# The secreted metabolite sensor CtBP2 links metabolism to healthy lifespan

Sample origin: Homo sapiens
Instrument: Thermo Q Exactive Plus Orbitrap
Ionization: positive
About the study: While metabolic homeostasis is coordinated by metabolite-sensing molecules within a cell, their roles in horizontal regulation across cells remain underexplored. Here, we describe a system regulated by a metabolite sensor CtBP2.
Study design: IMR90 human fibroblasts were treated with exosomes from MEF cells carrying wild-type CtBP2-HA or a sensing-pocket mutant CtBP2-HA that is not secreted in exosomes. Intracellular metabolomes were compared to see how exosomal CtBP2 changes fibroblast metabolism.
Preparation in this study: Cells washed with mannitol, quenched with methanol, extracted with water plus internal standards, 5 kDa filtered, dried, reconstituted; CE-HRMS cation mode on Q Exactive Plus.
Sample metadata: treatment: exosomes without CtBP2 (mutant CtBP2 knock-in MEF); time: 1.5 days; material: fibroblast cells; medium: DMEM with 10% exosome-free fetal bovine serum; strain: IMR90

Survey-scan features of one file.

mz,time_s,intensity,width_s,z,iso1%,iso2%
74.096,94,2.5e4,2,-,-,-
69.113,94,5.1e4,4,-,-,-
113.060,94,1.2e4,4,-,-,-
69.112,95,1.4e4,4,-,-,-
118.086,96,9.2e4,4,-,-,-
146.974,96,7.1e4,46,-,-,-
160.990,96,5.1e4,45,-,-,-
168.979,96,3.4e4,4,-,-,-
141.091,96,1.3e4,3,-,-,-
196.003,96,1.2e4,45,-,-,-
192.980,96,2.5e4,37,-,-,-
141.091,97,1.5e4,3,-,-,-
177.993,99,1.2e4,44,-,-,-
113.060,99,1.6e4,6,-,-,-
74.096,100,5.1e4,6,-,-,-
118.086,100,1.1e5,6,-,-,-
141.091,101,1.7e4,4,-,-,-
65.060,102,1.3e5,15,-,-,-
69.113,102,5.8e4,10,-,-,-
168.979,104,4.4e4,7,-,-,-
132.958,104,2.1e4,14,-,-,-
191.972,104,1.6e4,46,-,-,-
61.028,105,1.3e5,12,-,-,-
141.091,106,1.7e4,3,-,-,-
113.060,106,1.5e4,7,-,-,-
168.979,107,6.3e4,4,1,3,-
164.948,107,2.2e4,20,-,-,-
69.112,107,1.5e4,2,-,-,-
104.963,107,1.5e4,3,-,-,-
118.086,108,1.2e5,7,-,-,-
113.060,110,1.5e4,2,-,-,-
118.086,111,1.2e5,2,-,-,-
77.023,112,1.9e4,100,-,-,-
99.044,112,1.5e4,21,-,-,-
74.096,113,5.5e4,16,-,-,-
205.988,114,1.5e4,35,-,-,-
69.113,114,5.3e4,4,-,-,-
115.075,115,1.8e4,100,-,-,-
113.060,115,1.6e4,8,-,-,-
74.060,115,2.1e4,99,-,-,-
166.986,115,1.5e4,38,-,-,-
218.138,116,2.4e4,100,-,-,-
141.091,116,1.8e4,17,-,-,-
101.060,116,1.6e4,101,1,4,-
99.044,117,1.7e4,4,-,-,-
132.958,117,1.4e4,2,-,-,-
69.113,118,5.9e4,14,-,-,-
88.112,118,3.5e4,37,-,-,-
157.086,118,1.8e4,100,-,-,-
215.128,119,2.1e4,69,-,-,-
132.958,119,3.3e4,2,-,-,-
196.974,119,2.5e4,37,-,-,-
69.113,120,5.8e4,3,-,-,-
65.060,121,1.3e5,18,-,-,-
99.044,121,1.6e4,44,-,-,-
118.086,122,1.3e5,6,-,-,-
132.958,122,2.0e4,3,-,-,-
69.113,122,6.0e4,4,-,-,-
113.060,123,1.7e4,6,-,-,-
111.011,124,1.6e4,100,-,-,-
73.065,125,4.9e4,32,-,-,-
141.091,125,1.9e4,8,-,-,-
118.086,126,1.3e5,3,-,-,-
169.086,126,1.2e4,10,-,-,-
113.060,127,1.4e4,3,-,-,-
69.113,127,6.1e4,8,-,-,-
122.096,127,1.8e4,100,1,11,-
168.979,129,1.0e5,11,1,2,11
164.984,129,5.4e4,11,1,4,11
181.987,129,4.4e4,99,-,-,-
132.958,129,3.9e4,6,1,6,-
136.953,129,3.0e4,3,-,-,-
180.979,129,2.4e4,29,-,-,-
182.958,129,2.3e4,4,-,-,-
182.995,129,2.1e4,9,-,-,-
122.974,129,1.7e4,7,-,-,-
162.969,129,1.7e4,6,-,-,-
178.964,129,1.7e4,42,-,-,-
148.973,129,1.5e4,10,-,-,-
90.948,129,1.3e4,8,-,-,-
154.963,129,1.3e4,2,-,-,-
163.977,129,1.3e4,42,-,-,-
65.060,131,1.3e5,8,-,-,-
132.958,131,2.0e4,6,-,-,-
169.086,131,1.2e4,7,-,-,-
69.113,133,6.0e4,11,-,-,-
69.112,133,1.8e4,10,-,-,-
141.091,133,1.7e4,4,-,-,-
118.086,135,1.3e5,7,-,-,-
624.033,135,2.2e4,101,-,-,-
88.112,137,3.3e4,3,-,-,-
113.060,138,1.5e4,4,-,-,-
83.085,138,1.5e4,100,-,-,-
141.091,139,2.0e4,7,-,-,-
74.096,139,5.8e4,67,-,-,-
118.086,140,1.3e5,5,-,-,-
169.086,141,1.2e4,5,-,-,-
132.958,141,2.1e4,8,-,-,-
69.113,142,6.0e4,5,-,-,-
65.060,142,1.4e5,36,-,-,-
73.065,143,5.1e4,40,-,-,-
118.086,145,1.2e5,5,-,-,-
113.060,145,1.5e4,8,1,9,-
158.117,145,1.5e4,100,-,-,-
141.091,147,1.8e4,11,-,-,-
132.958,148,1.6e4,7,-,-,-
87.080,149,4.2e4,100,-,-,-
391.283,149,3.5e4,101,-,-,-
69.113,149,6.2e4,10,-,-,-
113.060,149,1.4e4,8,-,-,-
667.086,150,6.4e4,101,-,-,-
160.990,150,3.3e4,31,-,-,-
132.958,152,3.2e4,4,-,-,-
69.113,153,6.1e4,5,-,-,-
169.086,153,1.2e4,4,-,-,-
69.112,154,1.7e4,3,-,-,-
168.979,155,7.2e4,7,-,-,-
170.979,155,1.5e4,8,-,-,-
167.013,156,3.1e4,97,-,-,-
169.086,157,1.3e4,8,-,-,-
141.091,159,1.8e4,10,-,-,-
113.060,159,1.5e4,5,1,8,-
69.113,160,6.1e4,9,-,-,-
118.086,160,1.2e5,3,-,-,-
61.040,160,1.5e4,99,-,-,-
132.958,161,2.6e4,4,1,7,4
168.979,161,5.5e4,5,-,-,-
118.086,162,1.2e5,2,-,-,-
69.113,165,6.0e4,5,-,-,-
84.960,165,2.6e4,94,-,-,-
99.044,165,1.3e4,4,-,-,-
118.086,166,1.3e5,4,1,6,-
88.112,166,3.5e4,57,-,-,-
113.060,166,1.4e4,5,-,-,-
69.113,167,5.7e4,3,-,-,-
169.086,169,1.3e4,5,-,-,-
132.958,169,2.0e4,4,-,-,-
118.086,171,1.4e5,2,-,-,-
69.113,171,5.8e4,4,-,-,-
201.112,171,2.0e4,100,-,-,-
644.010,174,1.7e4,100,-,-,-
169.086,174,1.2e4,6,-,-,-
118.086,175,1.3e5,8,-,-,-
65.060,176,1.3e5,6,-,-,-
69.113,176,6.0e4,16,-,-,-
113.060,176,1.6e4,9,-,-,-
132.958,176,2.5e4,5,-,-,-
141.091,178,1.7e4,12,-,-,-
215.128,179,2.2e4,31,-,-,-
65.060,180,1.4e5,9,-,-,-
168.979,180,6.5e4,27,-,-,-
103.075,180,1.4e4,99,-,-,-
132.958,181,2.1e4,4,-,-,-
113.060,182,1.4e4,6,-,-,-
69.112,185,1.8e4,7,-,-,-
118.086,186,1.3e5,4,-,-,-
205.143,186,1.7e4,100,-,-,-
65.060,187,1.3e5,7,-,-,-
113.060,187,1.5e4,3,-,-,-
73.065,189,5.6e4,27,-,-,-
132.958,189,1.7e4,7,-,-,-
113.060,189,1.3e4,3,-,-,-
99.044,190,1.3e4,12,-,-,-
91.039,190,2.4e4,97,-,-,-
69.113,191,5.9e4,7,-,-,-
142.068,191,1.4e4,99,1,5,-
653.071,191,1.3e4,100,1,17,-
118.086,192,1.2e5,5,-,-,-
168.979,192,5.0e4,4,1,4,22
74.096,192,5.6e4,6,-,-,-
167.013,192,2.9e4,4,-,-,-
84.960,192,2.9e4,5,-,-,-
838.095,194,1.3e5,2,1,46,30
879.241,194,1.1e5,2,3,243,-
669.175,194,9.4e4,2,-,-,-
795.115,194,9.1e4,2,-,-,-
711.154,194,8.4e4,3,-,-,-
627.193,194,6.5e4,3,-,-,-
823.267,194,5.3e4,3,1,50,-
206.880,194,4.6e4,3,-,-,-
823.602,194,3.0e4,2,3,175,-
822.602,194,2.6e4,3,-,-,-
149.002,194,1.9e4,13,-,-,-
79.071,194,1.7e4,2,-,-,-
125.926,194,1.5e4,5,-,-,-
74.295,194,1.5e4,2,-,-,-
206.878,194,1.4e4,3,-,-,-
77.926,194,1.4e4,2,-,-,-
119.906,194,1.3e4,2,-,-,-
69.742,194,1.2e4,2,-,-,-
378.804,195,1.3e5,5,-,-,-
629.690,195,1.2e5,4,-,-,-
796.114,195,1.2e5,2,1,57,29
670.174,195,1.1e5,3,1,60,25
754.134,195,1.1e5,2,1,53,35
712.154,195,1.1e5,3,1,61,23
851.253,195,1.0e5,2,1,22,44
628.193,195,1.0e5,3,1,39,14
851.920,195,8.9e4,3,-,-,-
753.134,195,8.2e4,3,-,-,-
